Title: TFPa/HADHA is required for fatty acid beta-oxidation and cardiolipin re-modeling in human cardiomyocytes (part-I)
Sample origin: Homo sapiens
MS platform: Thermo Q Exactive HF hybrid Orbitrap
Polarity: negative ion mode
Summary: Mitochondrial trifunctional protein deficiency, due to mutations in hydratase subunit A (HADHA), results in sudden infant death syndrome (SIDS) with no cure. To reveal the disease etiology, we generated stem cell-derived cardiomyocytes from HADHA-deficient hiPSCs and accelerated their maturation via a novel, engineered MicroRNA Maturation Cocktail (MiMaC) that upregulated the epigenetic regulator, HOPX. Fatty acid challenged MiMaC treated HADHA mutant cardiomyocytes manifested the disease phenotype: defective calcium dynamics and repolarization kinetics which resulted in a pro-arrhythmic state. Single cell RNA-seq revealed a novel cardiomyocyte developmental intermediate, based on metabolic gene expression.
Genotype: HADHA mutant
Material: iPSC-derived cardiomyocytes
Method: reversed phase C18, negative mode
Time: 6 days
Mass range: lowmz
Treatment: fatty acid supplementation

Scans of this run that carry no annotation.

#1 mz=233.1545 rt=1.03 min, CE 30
100.863:6 116.919:6 127.000:37 188.984:30 233.155:999

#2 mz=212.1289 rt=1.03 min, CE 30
92.049:258 134.027:63 136.042:198 141.000:286 146.097:437 148.112:999 156.011:189

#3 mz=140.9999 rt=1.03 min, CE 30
72.823:999 82.772:748 91.500:718 108.182:753 114.009:860 118.343:911 129.592:783

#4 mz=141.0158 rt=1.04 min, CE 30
95.915:250 124.023:238 132.177:259 141.020:999

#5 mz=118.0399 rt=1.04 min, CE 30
77.890:83 91.029:554 100.925:396 115.996:75 118.040:999

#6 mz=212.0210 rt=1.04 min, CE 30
92.049:260 136.043:195 141.000:318 146.096:443 148.112:999 156.012:195

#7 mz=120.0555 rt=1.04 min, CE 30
73.345:39 74.577:53 79.029:50 81.312:42 120.056:999

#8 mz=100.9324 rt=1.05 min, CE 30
84.525:19 100.932:999

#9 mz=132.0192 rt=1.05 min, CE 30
77.013:999 87.108:184 91.029:968

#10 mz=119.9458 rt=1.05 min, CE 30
92.025:999 105.964:688

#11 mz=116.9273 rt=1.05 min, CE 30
90.008:17 99.925:220 116.927:999

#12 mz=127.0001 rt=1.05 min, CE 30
82.188:999

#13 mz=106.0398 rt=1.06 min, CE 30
75.684:26 80.604:27 106.040:999

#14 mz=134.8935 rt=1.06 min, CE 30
72.435:14 74.481:16 76.882:17 107.693:17 114.416:15 134.894:999

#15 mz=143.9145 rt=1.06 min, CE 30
73.043:26 82.906:26 99.925:999 143.915:58

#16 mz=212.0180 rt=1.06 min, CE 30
92.049:297 136.043:257 141.001:339 146.096:492 148.112:999 156.011:246 212.015:53

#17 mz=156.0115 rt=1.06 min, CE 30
70.909:10 92.049:370 129.045:26 156.012:999

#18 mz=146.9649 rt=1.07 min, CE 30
105.402:836 105.594:830 111.314:928 111.359:999

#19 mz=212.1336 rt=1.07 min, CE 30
92.049:268 134.027:60 136.043:218 141.001:273 146.097:408 148.112:999 156.011:208

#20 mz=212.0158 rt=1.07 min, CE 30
92.049:287 134.027:57 136.043:216 141.000:337 146.096:463 148.112:999 156.012:258 212.013:76

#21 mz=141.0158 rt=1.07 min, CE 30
99.039:221 101.973:211 114.008:299 127.918:220 141.019:999

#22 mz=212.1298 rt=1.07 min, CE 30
92.049:252 136.043:219 141.000:274 146.097:449 148.112:999 156.011:186

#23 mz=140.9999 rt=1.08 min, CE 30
114.009:999 131.134:958

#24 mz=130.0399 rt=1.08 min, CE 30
89.013:401 128.313:117 130.040:999

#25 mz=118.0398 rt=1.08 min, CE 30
91.029:449 93.092:109 100.925:183 118.040:999

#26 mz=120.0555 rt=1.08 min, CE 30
119.047:56 120.019:105 120.029:53 120.056:999

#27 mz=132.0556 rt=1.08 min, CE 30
77.013:999 91.029:467 132.056:935

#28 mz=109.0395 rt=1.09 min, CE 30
76.165:120 82.029:421 90.389:142 109.039:999

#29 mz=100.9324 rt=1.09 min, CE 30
74.570:26 90.661:21 94.515:21 100.932:999

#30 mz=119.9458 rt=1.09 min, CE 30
75.733:826 94.172:879 116.769:999
